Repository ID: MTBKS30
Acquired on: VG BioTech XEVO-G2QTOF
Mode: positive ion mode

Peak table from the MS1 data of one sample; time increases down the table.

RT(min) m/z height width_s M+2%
5.37 572.263 1.6e2 4 -
5.38 565.201 3.6e2 7 -
5.38 639.188 2.6e2 3 -
5.38 552.238 2.5e2 3 -
5.38 443.282 2.5e2 7 -
5.38 155.106 2.4e2 13 -
5.38 267.180 1.5e2 2 -
5.38 187.099 1.5e2 6 -
5.38 141.089 1.5e2 5 -
5.39 151.073 1.9e2 4 -
5.39 472.282 1.8e2 3 -
5.39 619.267 1.7e2 7 -
5.39 239.179 1.5e2 2 -
5.39 405.267 1.4e2 4 -
5.40 188.959 1.7e2 10 -
5.40 169.976 2.2e2 17 -
5.40 551.248 2.2e2 5 -
5.40 533.222 1.9e2 5 -
5.43 406.283 3.3e2 3 -
5.43 127.039 3.1e2 4 -
5.43 576.297 2.9e2 5 -
5.43 110.019 2.6e2 10 -
5.43 158.002 2.2e2 9 -
5.43 689.354 2.1e2 4 -
5.43 171.994 1.4e2 5 -
5.43 102.034 1.4e2 5 -
5.45 785.433 2.8e2 4 -
5.45 130.965 2.1e2 9 -
5.45 768.417 1.7e2 5 -
5.45 806.319 1.6e2 4 -
5.45 255.209 2.4e2 6 -
5.45 806.356 1.9e2 4 -
5.45 111.518 1.6e2 5 -
5.45 807.337 1.5e2 4 -
5.45 439.287 1.5e2 2 -
5.46 137.131 2.2e2 2 -
5.46 823.324 2.0e2 3 -
5.46 796.353 1.6e2 5 -
5.47 737.311 3.0e2 4 -
5.47 184.985 1.6e2 8 -
5.47 143.068 3.8e2 3 -
5.47 583.214 2.7e2 4 -
5.47 153.128 2.1e2 19 -
5.48 494.295 2.0e2 3 -
5.48 137.136 1.4e2 3 -
5.48 405.266 1.4e2 2 -
5.49 239.178 3.0e2 5 -
5.49 425.260 2.1e2 3 -
5.49 436.259 1.9e2 4 -
5.50 443.317 3.2e2 3 -
5.50 625.210 1.6e2 4 -
5.51 391.161 3.3e2 4 -
5.51 425.309 2.3e2 3 -
5.51 569.248 2.1e2 5 -
5.51 569.233 1.6e2 4 -
5.52 453.262 2.8e2 8 -
5.52 171.992 1.5e2 2 -
5.52 171.098 1.4e2 5 -
5.53 549.200 2.6e2 5 -
5.53 126.097 1.3e2 7 -
5.54 548.189 2.0e2 8 -
5.55 529.195 3.5e2 7 -
5.55 1071.509 2.2e2 7 -
5.55 778.358 2.1e2 4 -
5.55 566.204 2.1e2 7 -
5.55 317.174 2.1e2 6 -
5.55 171.104 1.7e2 10 -
5.55 125.060 1.6e2 7 -
5.55 1105.492 1.5e2 5 -
5.55 107.085 1.4e2 6 -
5.59 431.221 3.5e2 7 -
5.59 548.210 2.1e2 6 -
5.59 469.247 1.9e2 7 -
5.59 529.180 1.4e2 8 -
5.61 566.224 3.5e2 7 -
5.61 281.152 1.9e2 8 -
5.64 139.111 2.9e2 3 -
5.64 640.196 1.3e2 7 -
5.65 169.050 1.3e2 2 -
5.65 722.332 3.2e2 5 -
5.65 188.200 2.7e2 3 -
5.65 703.326 1.4e2 2 -
5.65 424.285 1.3e2 2 -
5.66 483.321 3.5e2 2 -
5.66 405.265 2.4e2 2 -
5.66 760.349 1.8e2 1 -
5.66 584.235 2.6e2 2 -
5.66 130.008 1.5e2 1 -
5.66 109.028 1.3e2 2 -
5.66 487.273 1.2e2 2 -
5.67 533.233 3.2e2 2 -
5.67 425.299 2.5e2 4 -
5.67 576.304 2.4e2 2 -
5.67 277.214 2.2e2 3 -
5.67 184.985 1.8e2 5 -
5.67 157.121 1.5e2 7 -
5.67 209.151 1.4e2 2 -
5.67 597.225 1.3e2 5 -
5.67 536.246 1.2e2 2 -
5.68 453.268 2.0e2 4 -
5.68 153.125 1.9e2 8 -
5.68 409.125 1.3e2 2 -
5.68 576.292 3.1e2 4 -
5.68 425.306 2.9e2 4 -
5.68 443.311 2.3e2 6 -
5.68 186.956 1.8e2 5 -
5.68 209.156 1.8e2 2 -
5.68 435.249 1.7e2 3 -
5.68 551.224 1.6e2 2 -
5.69 139.112 2.8e2 1 -
5.69 169.979 2.7e2 8 -
5.69 535.251 2.5e2 2 -
5.69 171.992 1.8e2 5 -
5.69 147.932 1.3e2 7 -
5.69 128.951 2.4e2 21 -
5.69 407.295 2.4e2 4 -
5.69 153.129 1.7e2 5 -
5.69 111.521 1.7e2 13 -
5.72 139.110 2.7e2 2 -
5.72 541.219 2.1e2 2 -
5.72 225.148 1.9e2 4 -
5.72 199.988 1.8e2 6 -
5.72 186.958 1.8e2 5 -
5.72 784.402 3.6e2 3 -
5.72 548.319 2.0e2 4 -
5.73 568.217 3.4e2 7 -
5.73 535.238 3.2e2 5 -
5.73 767.369 2.5e2 2 -
5.73 1089.513 2.3e2 3 -
5.73 487.266 1.5e2 5 -
5.73 151.074 1.2e2 3 -
5.74 1169.477 3.2e2 3 -
5.74 707.356 3.2e2 2 -
5.74 424.287 2.5e2 1 -
5.74 1071.494 2.2e2 5 -
5.74 623.182 1.6e2 5 -
5.74 550.223 1.5e2 2 -
5.74 453.257 1.4e2 3 -
5.74 381.127 1.3e2 4 -
5.75 433.234 3.8e2 4 -
5.75 130.966 2.2e2 8 -
5.75 531.196 2.1e2 4 -
5.75 532.331 1.7e2 3 -
5.75 569.227 1.6e2 5 -
5.75 973.528 1.5e2 4 -
5.75 576.322 1.3e2 2 -
5.75 602.245 1.2e2 3 -
5.75 639.163 1.2e2 2 -
5.75 576.281 1.2e2 5 -
5.76 602.285 1.6e2 2 -
5.76 127.036 1.3e2 8 -
5.77 154.991 1.9e2 3 -
5.77 128.947 1.4e2 3 -
5.77 139.989 1.9e2 3 -
5.77 157.124 1.8e2 1 -
5.77 576.305 1.8e2 6 -
5.77 442.289 1.4e2 3 -
5.77 532.214 1.4e2 4 -
5.77 102.034 1.2e2 4 -
5.78 232.136 1.8e2 4 -
5.78 190.959 1.5e2 21 -
5.78 90.504 1.3e2 2 -
5.79 184.981 2.3e2 1 -
5.79 182.987 1.8e2 2 -
5.79 186.952 1.6e2 1 -
5.79 135.116 1.4e2 5 -
5.79 365.151 1.3e2 2 -
5.79 224.166 1.2e2 2 -
5.80 169.975 2.1e2 4 -
5.80 435.251 1.8e2 1 -
5.81 186.956 1.4e2 15 -
5.81 171.098 2.9e2 10 -
5.81 707.354 1.3e2 2 -
5.81 130.050 1.2e2 3 -
5.83 533.190 2.8e2 7 -
5.83 895.300 1.8e2 5 -
5.83 537.118 1.5e2 9 -
5.83 533.232 1.5e2 9 -
5.83 723.218 1.5e2 11 -
5.83 147.933 1.3e2 10 -
5.88 151.075 3.7e2 8 -
5.88 937.509 3.2e2 6 -
5.88 570.217 3.0e2 7 -
5.88 736.315 2.8e2 6 -
5.88 363.129 1.8e2 7 -
5.88 265.163 1.8e2 11 -
5.88 284.176 1.4e2 7 -
5.90 107.085 3.3e2 7 -
5.90 974.526 2.1e2 9 -
5.90 605.178 1.4e2 10 -
5.90 956.530 1.3e2 7 -
5.96 601.305 1.7e2 6 -
5.99 169.122 1.2e2 11 -
6.00 169.974 1.7e2 4 -
6.00 441.304 1.2e2 4 -
6.01 153.126 3.2e2 3 -
6.01 158.000 1.2e2 4 -
6.02 312.116 1.3e2 2 -
6.03 211.126 1.7e2 1 -
6.03 193.121 3.7e2 3 -
6.03 110.019 3.3e2 3 -
6.03 169.977 2.9e2 3 -
6.03 1043.493 2.4e2 2 -
6.03 449.244 1.7e2 4 -
6.04 467.240 3.0e2 2 -
6.04 1006.502 2.7e2 3 -
6.04 313.119 1.2e2 2 -
6.04 449.232 3.1e2 3 -
6.04 1005.546 2.9e2 2 -
6.04 1007.519 1.8e2 2 -
6.05 151.110 1.8e2 2 -
6.05 130.964 1.7e2 3 -
6.06 486.240 2.9e2 1 -
6.06 188.957 1.5e2 4 -
6.06 113.018 1.2e2 3 -
6.06 111.519 2.0e2 2 -
6.06 547.308 1.5e2 3 -
6.07 147.930 1.8e2 2 -
6.07 171.992 1.8e2 3 -
6.08 533.220 2.2e2 4 -
6.08 133.100 2.2e2 4 -
6.08 158.004 2.2e2 2 -
6.08 153.126 3.0e2 2 -
6.08 551.235 1.8e2 2 -
6.08 184.983 3.1e2 4 -
6.08 139.987 2.3e2 4 -
6.08 239.164 2.0e2 2 -
6.08 149.931 1.5e2 4 -
6.09 568.230 1.5e2 2 -
6.09 130.967 2.8e2 3 -
6.09 90.510 1.3e2 1 -
6.10 188.957 1.5e2 3 -
6.10 535.230 1.4e2 2 -
6.10 184.991 1.3e2 2 -
6.10 163.038 3.0e2 3 -
6.10 469.257 1.3e2 1 -
6.11 186.955 2.5e2 3 -
6.11 109.101 1.4e2 2 -
6.11 130.050 1.4e2 8 -
6.12 169.977 3.5e2 5 -
6.12 567.233 3.3e2 3 -
6.12 169.121 2.3e2 1 -
6.12 139.986 1.8e2 1 -
6.12 265.183 1.4e2 2 -
6.12 504.297 2.5e2 3 -
6.12 525.227 2.1e2 2 -
6.12 295.224 1.3e2 1 -
6.12 190.957 1.5e2 2 -
6.12 567.207 1.3e2 2 -
6.12 163.041 1.3e2 2 -
6.13 213.142 1.7e2 3 -
6.13 533.335 1.2e2 1 -
6.13 169.124 2.0e2 1 -
6.13 530.310 1.5e2 4 -
6.14 469.257 3.6e2 3 -
6.14 130.963 2.5e2 1 -
6.14 128.951 2.8e2 3 -
6.14 504.309 2.0e2 2 -
6.14 90.506 1.8e2 4 -
6.14 224.160 1.4e2 3 -
6.17 123.079 1.9e2 5 -
6.17 295.229 1.7e2 4 -
6.17 183.139 1.6e2 2 -
6.17 158.001 1.5e2 4 -
6.17 441.296 1.3e2 3 -
6.18 397.134 1.7e2 2 -
6.18 443.309 1.9e2 3 -
6.18 551.254 1.3e2 3 -
6.18 125.098 2.7e2 3 -
6.18 471.271 1.6e2 4 -
6.18 451.237 1.3e2 2 -
6.18 568.245 1.2e2 6 -
6.19 172.104 3.1e2 4 -
6.19 425.304 1.3e2 2 -
6.19 153.126 2.0e2 4 -
6.19 163.039 2.0e2 1 -
6.20 186.955 1.9e2 2 -
6.20 190.957 1.8e2 5 -
6.20 130.966 2.9e2 3 -
6.20 184.984 2.2e2 2 -
6.20 625.202 1.3e2 3 -
6.21 169.122 1.6e2 2 -
6.21 227.166 1.2e2 5 -
6.21 110.020 3.8e2 2 -
6.21 533.234 2.8e2 2 -
6.21 123.081 2.6e2 1 -
6.21 391.267 1.7e2 2 -
6.21 419.262 1.7e2 1 -
6.22 195.991 1.4e2 2 -
6.22 111.524 1.2e2 2 -
6.22 169.982 1.2e2 3 -
6.22 517.232 1.4e2 4 -
6.23 517.224 3.9e2 3 -
6.23 437.269 3.0e2 3 -
6.23 485.252 2.2e2 3 -
6.23 149.930 1.4e2 3 -
6.23 267.185 1.3e2 2 -
6.23 536.245 1.2e2 5 -
6.23 1137.500 3.1e2 4 -
6.24 586.267 4.0e2 3 -
6.24 365.139 2.9e2 4 -
6.24 515.209 1.8e2 7 -
6.24 425.264 2.2e2 3 -
6.24 102.032 1.3e2 10 -
6.25 267.173 4.0e2 2 -
6.25 417.243 3.3e2 3 -
6.25 436.252 2.5e2 4 -
6.25 587.255 1.4e2 3 -
6.26 1039.507 3.0e2 2 -
6.26 1040.504 1.9e2 3 -
6.26 453.247 1.7e2 4 -
6.26 389.249 1.5e2 4 -
6.27 607.193 3.6e2 4 -
6.27 472.262 2.0e2 4 -
6.27 188.962 1.4e2 5 -
6.28 1039.530 1.3e2 3 -
6.28 600.289 2.9e2 4 -
6.28 128.950 1.8e2 6 -
6.29 171.143 2.2e2 2 -
6.29 505.193 2.2e2 4 -
6.29 534.230 1.4e2 3 -
6.29 295.226 1.3e2 1 -
6.30 549.211 3.3e2 5 -
6.30 435.238 2.2e2 3 -
6.30 186.956 2.1e2 4 -
6.30 567.230 1.9e2 3 -
6.30 147.930 1.4e2 3 -
6.32 158.003 1.3e2 5 -
6.32 153.122 1.2e2 4 -
6.33 128.954 2.2e2 5 -
6.33 505.184 2.1e2 3 -
6.33 535.232 1.4e2 2 -
6.33 171.993 1.6e2 4 -
6.34 295.223 2.8e2 5 -
6.34 190.954 1.7e2 2 -
6.34 506.309 3.4e2 2 -
6.34 130.966 2.9e2 3 -
6.34 169.121 1.8e2 10 -
6.35 527.250 1.4e2 2 -
6.35 171.144 1.3e2 2 -
6.35 454.270 1.5e2 3 -
6.35 111.518 1.4e2 2 -
6.35 154.992 1.4e2 2 -
6.36 506.298 1.3e2 3 -
6.36 109.098 1.3e2 2 -
6.36 471.266 2.6e2 3 -
6.36 453.275 2.1e2 2 -
6.37 267.173 3.3e2 2 -
6.37 534.338 2.5e2 2 -
6.37 527.242 1.9e2 3 -
6.37 527.229 1.4e2 2 -
6.37 435.244 1.7e2 2 -
6.37 167.144 1.4e2 1 -
6.37 435.262 1.4e2 2 -
6.37 186.950 1.2e2 2 -
6.38 148.060 1.9e2 2 -
6.38 130.050 1.6e2 2 -
6.38 195.994 1.3e2 2 -
6.38 184.985 3.1e2 2 -
6.38 90.505 2.3e2 6 -
6.38 295.237 1.6e2 2 -
6.38 613.305 1.6e2 2 -
6.38 532.309 1.5e2 1 -
6.38 135.115 1.4e2 2 -
6.39 169.983 1.2e2 2 -
6.39 223.990 1.2e2 1 -
6.39 532.336 2.9e2 2 -
6.39 112.518 1.6e2 4 -
6.39 186.982 1.3e2 2 -
6.39 153.128 4.0e2 2 -
6.39 284.170 2.2e2 2 -
6.40 415.228 2.7e2 1 -
6.40 469.249 2.3e2 2 -
6.40 163.037 2.1e2 4 -
6.40 265.158 1.8e2 2 -
6.40 158.002 1.6e2 3 -
6.40 185.155 1.4e2 2 -
6.40 533.331 1.7e2 2 -
6.40 1011.495 1.3e2 1 -
6.41 102.035 1.2e2 2 -
6.41 253.181 1.2e2 2 -
6.41 184.982 3.1e2 1 -
6.41 169.119 1.9e2 2 -
6.41 525.213 2.3e2 3 -
6.41 415.212 1.7e2 1 -
6.41 91.500 1.4e2 2 -
6.41 125.098 1.4e2 2 -
6.42 157.997 1.6e2 2 -
6.42 224.161 1.4e2 3 -
6.42 282.604 1.4e2 1 -
6.42 111.521 2.4e2 2 -
6.42 469.274 2.3e2 2 -
6.42 171.993 2.0e2 1 -
6.42 293.219 1.3e2 2 -
6.42 141.984 1.2e2 2 -
6.43 435.256 1.4e2 4 -
6.43 533.223 2.8e2 2 -
6.44 186.979 1.4e2 4 -
6.45 112.014 3.1e2 4 -
6.46 246.152 3.1e2 3 -
